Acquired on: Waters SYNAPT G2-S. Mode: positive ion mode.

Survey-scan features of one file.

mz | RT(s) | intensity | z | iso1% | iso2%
171.978 | 712 | 1.1e2 | - | - | -
203.004 | 712 | 1.0e2 | - | - | -
186.901 | 712 | 9.8e1 | - | - | -
211.916 | 712 | 9.7e1 | - | - | -
220.179 | 713 | 1.8e2 | - | - | -
138.972 | 713 | 1.7e2 | - | - | -
198.958 | 713 | 1.0e2 | - | - | -
256.263 | 713 | 9.1e1 | - | - | -
142.965 | 714 | 2.1e2 | - | - | -
277.078 | 714 | 1.3e2 | - | - | -
199.150 | 714 | 9.1e1 | - | - | -
142.961 | 716 | 1.7e2 | - | - | -
276.909 | 716 | 1.2e2 | - | - | -
240.886 | 716 | 1.1e2 | - | - | -
318.869 | 716 | 1.0e2 | - | - | -
261.879 | 716 | 8.5e1 | - | - | -
230.869 | 716 | 7.5e1 | - | - | -
143.960 | 717 | 1.4e2 | - | - | -
203.940 | 717 | 1.2e2 | - | - | -
232.943 | 717 | 1.2e2 | - | - | -
208.943 | 717 | 1.1e2 | - | - | -
300.873 | 717 | 1.0e2 | - | - | -
172.094 | 717 | 9.6e1 | - | - | -
300.895 | 717 | 9.3e1 | - | - | -
336.872 | 717 | 8.8e1 | - | - | -
206.154 | 717 | 8.3e1 | - | - | -
267.950 | 718 | 1.6e2 | - | - | -
193.942 | 718 | 1.6e2 | - | - | -
270.919 | 718 | 1.6e2 | - | - | -
210.168 | 718 | 1.5e2 | - | - | -
150.014 | 718 | 1.2e2 | - | - | -
334.873 | 718 | 1.0e2 | - | - | -
302.820 | 718 | 9.9e1 | - | - | -
112.956 | 718 | 9.2e1 | - | - | -
299.061 | 719 | 2.1e2 | - | - | -
121.065 | 719 | 1.7e2 | - | - | -
173.132 | 719 | 1.6e2 | - | - | -
156.078 | 719 | 8.0e1 | - | - | -
258.885 | 720 | 1.7e2 | - | - | -
194.006 | 721 | 1.8e2 | - | - | -
133.976 | 721 | 1.3e2 | - | - | -
149.954 | 721 | 9.3e1 | - | - | -
274.892 | 721 | 7.5e1 | - | - | -
254.869 | 722 | 2.2e2 | - | - | -
194.941 | 722 | 7.6e1 | - | - | -
186.185 | 722 | 7.5e1 | - | - | -
258.895 | 723 | 1.8e2 | - | - | -
272.932 | 723 | 1.5e2 | - | - | -
210.948 | 723 | 1.4e2 | - | - | -
212.920 | 723 | 1.3e2 | - | - | -
173.078 | 723 | 1.3e2 | - | - | -
201.864 | 723 | 1.1e2 | - | - | -
270.886 | 723 | 1.1e2 | - | - | -
292.890 | 723 | 9.6e1 | - | - | -
215.087 | 723 | 8.4e1 | - | - | -
130.032 | 724 | 1.4e2 | - | - | -
200.184 | 724 | 1.4e2 | - | - | -
205.159 | 724 | 1.4e2 | - | - | -
256.891 | 725 | 1.2e2 | - | - | -
144.997 | 725 | 1.1e2 | - | - | -
259.870 | 725 | 1.1e2 | - | - | -
125.963 | 725 | 1.1e2 | - | - | -
216.942 | 726 | 1.9e2 | - | - | -
212.964 | 726 | 1.8e2 | - | - | -
277.126 | 726 | 1.4e2 | - | - | -
203.003 | 726 | 9.1e1 | - | - | -
135.943 | 726 | 7.9e1 | - | - | -
284.894 | 728 | 1.9e2 | - | - | -
273.878 | 728 | 1.4e2 | - | - | -
172.953 | 728 | 1.4e2 | - | - | -
220.906 | 728 | 1.4e2 | - | - | -
176.981 | 728 | 1.3e2 | - | - | -
154.991 | 728 | 1.2e2 | - | - | -
136.922 | 728 | 1.1e2 | - | - | -
204.963 | 729 | 1.4e2 | - | - | -
184.959 | 729 | 1.3e2 | - | - | -
197.923 | 729 | 1.1e2 | - | - | -
240.888 | 729 | 9.2e1 | - | - | -
205.931 | 729 | 8.4e1 | - | - | -
293.109 | 730 | 1.7e2 | - | - | -
203.106 | 730 | 1.3e2 | - | - | -
267.127 | 730 | 1.1e2 | - | - | -
132.968 | 730 | 7.4e1 | - | - | -
285.874 | 731 | 1.3e2 | - | - | -
275.889 | 731 | 1.2e2 | - | - | -
196.004 | 731 | 9.5e1 | - | - | -
264.896 | 731 | 8.7e1 | - | - | -
459.812 | 731 | 8.4e1 | - | - | -
136.990 | 731 | 7.9e1 | - | - | -
207.946 | 732 | 1.5e2 | - | - | -
290.890 | 732 | 1.4e2 | - | - | -
148.964 | 732 | 1.2e2 | - | - | -
236.879 | 732 | 1.1e2 | - | - | -
209.927 | 732 | 9.9e1 | - | - | -
309.206 | 732 | 8.0e1 | - | - | -
114.967 | 733 | 2.2e2 | - | - | -
104.009 | 733 | 1.7e2 | - | - | -
160.972 | 733 | 1.5e2 | - | - | -
314.853 | 733 | 1.4e2 | - | - | -
159.945 | 733 | 1.3e2 | - | - | -
114.958 | 733 | 1.3e2 | - | - | -
172.987 | 733 | 1.2e2 | - | - | -
263.874 | 733 | 1.1e2 | - | - | -
230.957 | 733 | 1.0e2 | - | - | -
197.988 | 733 | 9.3e1 | - | - | -
221.935 | 733 | 9.2e1 | - | - | -
381.120 | 733 | 8.2e1 | - | - | -
162.968 | 733 | 8.2e1 | - | - | -
220.112 | 735 | 1.3e2 | - | - | -
256.261 | 735 | 9.9e1 | - | - | -
117.070 | 735 | 7.4e1 | - | - | -
274.880 | 736 | 1.7e2 | - | - | -
276.905 | 736 | 1.5e2 | - | - | -
258.901 | 736 | 1.3e2 | - | - | -
172.862 | 736 | 1.2e2 | - | - | -
208.912 | 737 | 1.4e2 | - | - | -
262.862 | 737 | 1.4e2 | - | - | -
102.948 | 737 | 1.4e2 | - | - | -
244.868 | 737 | 1.3e2 | - | - | -
173.078 | 737 | 1.2e2 | - | - | -
254.890 | 737 | 1.0e2 | - | - | -
318.864 | 737 | 1.0e2 | - | - | -
230.144 | 737 | 1.0e2 | - | - | -
203.016 | 737 | 9.8e1 | - | - | -
154.933 | 737 | 9.8e1 | - | - | -
250.961 | 737 | 9.4e1 | - | - | -
293.846 | 737 | 7.6e1 | - | - | -
234.951 | 738 | 2.0e2 | - | - | -
189.988 | 738 | 1.6e2 | - | - | -
318.052 | 738 | 1.4e2 | - | - | -
248.863 | 738 | 1.4e2 | - | - | -
258.150 | 738 | 9.2e1 | - | - | -
189.936 | 738 | 8.6e1 | - | - | -
126.970 | 738 | 8.0e1 | - | - | -
296.844 | 739 | 2.2e2 | - | - | -
210.948 | 739 | 1.8e2 | - | - | -
218.939 | 739 | 1.6e2 | - | - | -
237.946 | 739 | 1.4e2 | - | - | -
192.910 | 739 | 8.6e1 | - | - | -
186.900 | 739 | 7.8e1 | - | - | -
414.268 | 740 | 1.2e2 | - | - | -
144.998 | 742 | 1.5e2 | - | - | -
318.869 | 742 | 1.1e2 | - | - | -
286.890 | 742 | 1.0e2 | - | - | -
271.908 | 742 | 9.5e1 | - | - | -
285.871 | 742 | 9.5e1 | - | - | -
139.964 | 743 | 1.8e2 | - | - | -
143.960 | 743 | 1.7e2 | - | - | -
185.005 | 743 | 1.3e2 | - | - | -
238.943 | 743 | 1.2e2 | - | - | -
210.953 | 743 | 1.2e2 | - | - | -
272.931 | 743 | 9.7e1 | - | - | -
142.984 | 743 | 9.4e1 | - | - | -
280.872 | 744 | 2.3e2 | - | - | -
248.967 | 744 | 2.2e2 | - | - | -
276.908 | 744 | 1.6e2 | - | - | -
365.104 | 744 | 1.4e2 | - | - | -
220.904 | 744 | 1.2e2 | - | - | -
156.077 | 744 | 1.1e2 | - | - | -
190.872 | 744 | 1.1e2 | - | - | -
172.941 | 744 | 1.0e2 | - | - | -
141.071 | 744 | 8.6e1 | - | - | -
258.897 | 745 | 1.2e2 | - | - | -
132.959 | 745 | 9.4e1 | - | - | -
213.161 | 746 | 1.6e2 | - | - | -
147.078 | 746 | 1.2e2 | - | - | -
186.185 | 746 | 1.0e2 | - | - | -
136.922 | 747 | 1.4e2 | - | - | -
154.982 | 747 | 9.6e1 | - | - | -
150.915 | 748 | 2.2e2 | - | - | -
212.919 | 748 | 1.2e2 | - | - | -
273.881 | 748 | 8.8e1 | - | - | -
269.918 | 749 | 2.1e2 | - | - | -
102.970 | 749 | 8.1e1 | - | - | -
248.966 | 751 | 1.9e2 | - | - | -
142.964 | 751 | 1.5e2 | - | - | -
193.907 | 751 | 1.4e2 | - | - | -
286.892 | 751 | 1.4e2 | - | - | -
158.003 | 751 | 1.3e2 | - | - | -
292.890 | 751 | 1.1e2 | - | - | -
125.963 | 751 | 7.6e1 | - | - | -
299.294 | 752 | 2.3e2 | - | - | -
121.065 | 752 | 1.5e2 | - | - | -
285.278 | 752 | 1.5e2 | - | - | -
180.110 | 752 | 1.2e2 | - | - | -
147.117 | 752 | 1.2e2 | - | - | -
114.091 | 753 | 1.3e2 | - | - | -
195.937 | 753 | 1.2e2 | - | - | -
183.193 | 753 | 8.4e1 | - | - | -
248.866 | 753 | 8.2e1 | - | - | -
193.131 | 754 | 2.1e2 | - | - | -
200.977 | 754 | 1.7e2 | - | - | -
259.890 | 754 | 1.4e2 | - | - | -
275.887 | 754 | 1.3e2 | - | - | -
247.943 | 754 | 1.3e2 | - | - | -
225.132 | 754 | 8.4e1 | - | - | -
579.160 | 754 | 7.9e1 | - | - | -
258.149 | 754 | 7.5e1 | - | - | -
211.940 | 755 | 1.8e2 | - | - | -
114.963 | 755 | 1.4e2 | - | - | -
318.870 | 755 | 1.3e2 | - | - | -
256.887 | 755 | 1.1e2 | - | - | -
141.070 | 755 | 1.1e2 | - | - | -
149.985 | 755 | 1.1e2 | - | - | -
267.130 | 755 | 9.8e1 | - | - | -
270.886 | 755 | 7.8e1 | - | - | -
146.996 | 755 | 7.7e1 | - | - | -
172.953 | 756 | 1.5e2 | - | - | -
138.971 | 756 | 1.2e2 | - | - | -
153.959 | 756 | 1.2e2 | - | - | -
194.006 | 756 | 1.0e2 | - | - | -
268.884 | 756 | 9.1e1 | - | - | -
205.933 | 756 | 8.8e1 | - | - | -
112.052 | 756 | 8.7e1 | - | - | -
319.085 | 756 | 8.5e1 | - | - | -
232.927 | 756 | 7.9e1 | - | - | -
119.087 | 758 | 1.7e2 | - | - | -
195.924 | 758 | 1.2e2 | - | - | -
322.861 | 758 | 1.1e2 | - | - | -
194.908 | 760 | 1.4e2 | - | - | -
141.935 | 760 | 1.2e2 | - | - | -
136.035 | 760 | 1.0e2 | - | - | -
245.077 | 760 | 9.9e1 | - | - | -
259.897 | 760 | 8.8e1 | - | - | -
258.952 | 760 | 8.0e1 | - | - | -
248.969 | 761 | 1.6e2 | - | - | -
218.938 | 761 | 1.5e2 | - | - | -
136.953 | 761 | 1.4e2 | - | - | -
204.931 | 761 | 1.3e2 | - | - | -
246.902 | 761 | 1.1e2 | - | - | -
318.867 | 761 | 1.1e2 | - | - | -
171.977 | 761 | 1.0e2 | - | - | -
203.052 | 762 | 1.8e2 | - | - | -
284.893 | 762 | 1.6e2 | - | - | -
201.865 | 762 | 1.3e2 | - | - | -
263.875 | 762 | 9.7e1 | - | - | -
276.897 | 762 | 9.3e1 | - | - | -
250.903 | 762 | 9.0e1 | - | - | -
257.248 | 763 | 1.8e2 | - | - | -
277.078 | 763 | 9.3e1 | - | - | -
154.991 | 763 | 8.9e1 | - | - | -
241.881 | 764 | 1.3e2 | - | - | -
319.867 | 764 | 1.0e2 | - | - | -
198.001 | 765 | 1.8e2 | - | - | -
414.268 | 765 | 1.8e2 | - | - | -
193.940 | 765 | 1.4e2 | - | - | -
258.887 | 765 | 1.4e2 | - | - | -
232.943 | 765 | 1.1e2 | - | - | -
194.926 | 765 | 1.1e2 | - | - | -
114.948 | 765 | 1.0e2 | - | - | -
258.903 | 765 | 1.0e2 | - | - | -
234.950 | 766 | 2.0e2 | - | - | -
197.921 | 766 | 1.4e2 | - | - | -
286.892 | 766 | 1.2e2 | - | - | -
209.928 | 766 | 1.2e2 | - | - | -
217.868 | 766 | 1.1e2 | - | - | -
148.963 | 766 | 1.0e2 | - | - | -
188.129 | 766 | 7.5e1 | - | - | -
279.157 | 766 | 7.5e1 | - | - | -
258.897 | 767 | 1.3e2 | - | - | -
258.891 | 767 | 1.3e2 | - | - | -
188.924 | 767 | 1.2e2 | - | - | -
230.930 | 767 | 1.2e2 | - | - | -
319.861 | 767 | 9.2e1 | - | - | -
136.990 | 768 | 1.7e2 | - | - | -
213.161 | 768 | 1.7e2 | - | - | -
297.083 | 768 | 1.6e2 | - | - | -
190.986 | 768 | 1.4e2 | - | - | -
150.026 | 768 | 1.4e2 | - | - | -
174.932 | 768 | 9.7e1 | - | - | -
191.085 | 768 | 7.6e1 | - | - | -
213.886 | 769 | 1.5e2 | - | - | -
220.934 | 769 | 1.5e2 | - | - | -
236.877 | 769 | 1.3e2 | - | - | -
241.886 | 769 | 1.1e2 | - | - | -
185.894 | 769 | 9.6e1 | - | - | -
263.870 | 769 | 9.0e1 | - | - | -
191.917 | 771 | 1.5e2 | - | - | -
102.948 | 771 | 1.3e2 | - | - | -
181.987 | 771 | 1.2e2 | - | - | -
314.854 | 771 | 1.2e2 | - | - | -
298.879 | 771 | 1.2e2 | - | - | -
133.977 | 771 | 1.0e2 | - | - | -
154.980 | 771 | 1.0e2 | - | - | -
256.263 | 771 | 1.0e2 | - | - | -
111.024 | 771 | 9.7e1 | - | - | -
155.155 | 772 | 2.1e2 | - | - | -
184.930 | 772 | 1.5e2 | - | - | -
285.873 | 772 | 1.2e2 | - | - | -
229.893 | 773 | 1.5e2 | - | - | -
148.977 | 773 | 1.2e2 | - | - | -
300.874 | 773 | 1.2e2 | - | - | -
148.019 | 773 | 1.1e2 | - | - | -
204.946 | 773 | 1.0e2 | - | - | -
299.293 | 774 | 2.1e2 | - | - | -
282.221 | 774 | 2.0e2 | - | - | -
391.286 | 774 | 1.9e2 | - | - | -
163.111 | 774 | 1.6e2 | - | - | -
114.966 | 775 | 1.8e2 | - | - | -
150.026 | 775 | 1.8e2 | - | - | -
184.957 | 775 | 1.2e2 | - | - | -
188.924 | 775 | 1.2e2 | - | - | -
194.941 | 775 | 1.1e2 | - | - | -
193.907 | 775 | 1.1e2 | - | - | -
160.119 | 775 | 1.1e2 | - | - | -
170.926 | 775 | 8.5e1 | - | - | -
172.977 | 775 | 8.4e1 | - | - | -
208.956 | 776 | 1.4e2 | - | - | -
220.870 | 776 | 1.1e2 | - | - | -
142.967 | 776 | 1.0e2 | - | - | -
249.939 | 776 | 8.6e1 | - | - | -
152.979 | 777 | 2.2e2 | - | - | -
172.985 | 777 | 1.7e2 | - | - | -
274.880 | 777 | 1.6e2 | - | - | -
210.949 | 777 | 1.2e2 | - | - | -
278.833 | 777 | 1.2e2 | - | - | -
218.940 | 777 | 1.1e2 | - | - | -
232.906 | 777 | 9.2e1 | - | - | -
211.916 | 778 | 1.1e2 | - | - | -
128.951 | 778 | 1.1e2 | - | - | -
195.909 | 778 | 9.8e1 | - | - | -
162.969 | 779 | 1.6e2 | - | - | -
251.121 | 779 | 1.5e2 | - | - | -
277.077 | 779 | 1.2e2 | - | - | -
234.936 | 779 | 7.5e1 | - | - | -
256.900 | 780 | 1.5e2 | - | - | -
202.872 | 780 | 1.4e2 | - | - | -
185.006 | 780 | 1.3e2 | - | - | -
195.120 | 780 | 1.2e2 | - | - | -
249.910 | 780 | 1.1e2 | - | - | -
220.060 | 780 | 1.1e2 | - | - | -
195.923 | 781 | 2.0e2 | - | - | -
213.933 | 781 | 1.4e2 | - | - | -
203.016 | 781 | 1.4e2 | - | - | -
263.876 | 781 | 1.4e2 | - | - | -
171.978 | 781 | 1.4e2 | - | - | -
250.964 | 781 | 1.3e2 | - | - | -
157.974 | 781 | 1.3e2 | - | - | -
198.920 | 781 | 1.2e2 | - | - | -
178.948 | 781 | 1.2e2 | - | - | -
271.916 | 781 | 1.0e2 | - | - | -
102.970 | 781 | 9.9e1 | - | - | -
162.937 | 782 | 2.1e2 | - | - | -
272.930 | 782 | 1.8e2 | - | - | -
212.964 | 782 | 1.6e2 | - | - | -
266.136 | 782 | 1.4e2 | - | - | -
258.883 | 782 | 1.4e2 | - | - | -
117.960 | 782 | 1.1e2 | - | - | -
240.887 | 782 | 1.1e2 | - | - | -
248.863 | 782 | 8.3e1 | - | - | -
142.984 | 783 | 1.3e2 | - | - | -
262.862 | 783 | 1.2e2 | - | - | -
201.897 | 783 | 1.0e2 | - | - | -
208.883 | 783 | 8.7e1 | - | - | -
304.899 | 784 | 7.8e1 | - | - | -
190.996 | 786 | 2.0e2 | - | - | -
104.963 | 786 | 1.8e2 | - | - | -
193.941 | 786 | 1.5e2 | - | - | -
209.929 | 786 | 1.5e2 | - | - | -
129.979 | 786 | 1.1e2 | - | - | -
228.874 | 786 | 1.1e2 | - | - | -
268.922 | 786 | 1.0e2 | - | - | -
256.894 | 786 | 9.8e1 | - | - | -
149.941 | 786 | 9.0e1 | - | - | -
226.895 | 786 | 7.8e1 | - | - | -
236.879 | 787 | 1.3e2 | - | - | -
274.875 | 787 | 1.3e2 | - | - | -
430.244 | 787 | 1.1e2 | - | - | -
148.018 | 787 | 9.9e1 | - | - | -
205.932 | 787 | 9.3e1 | - | - | -
269.919 | 788 | 2.1e2 | - | - | -
157.045 | 788 | 2.0e2 | - | - | -
159.946 | 788 | 1.7e2 | - | - | -
276.906 | 788 | 1.5e2 | - | - | -
160.917 | 788 | 1.1e2 | - | - | -
244.867 | 788 | 1.1e2 | - | - | -
150.968 | 788 | 7.9e1 | - | - | -
164.968 | 788 | 7.8e1 | - | - | -
212.917 | 789 | 1.6e2 | - | - | -
237.946 | 789 | 1.2e2 | - | - | -
146.905 | 789 | 1.1e2 | - | - | -
199.996 | 789 | 8.3e1 | - | - | -
299.295 | 790 | 2.3e2 | - | - | -
297.082 | 790 | 2.1e2 | - | - | -
158.155 | 790 | 1.2e2 | - | - | -
146.996 | 790 | 1.1e2 | - | - | -
175.131 | 790 | 9.5e1 | - | - | -
230.930 | 791 | 1.4e2 | - | - | -
186.923 | 791 | 1.2e2 | - | - | -
158.003 | 791 | 1.2e2 | - | - | -
238.943 | 791 | 1.0e2 | - | - | -
180.974 | 792 | 1.6e2 | - | - | -
203.904 | 792 | 1.4e2 | - | - | -
192.912 | 792 | 9.1e1 | - | - | -
195.913 | 793 | 1.7e2 | - | - | -
194.923 | 793 | 1.3e2 | - | - | -
318.861 | 793 | 1.2e2 | - | - | -
170.923 | 793 | 1.1e2 | - | - | -
300.874 | 793 | 7.6e1 | - | - | -
210.950 | 795 | 1.6e2 | - | - | -
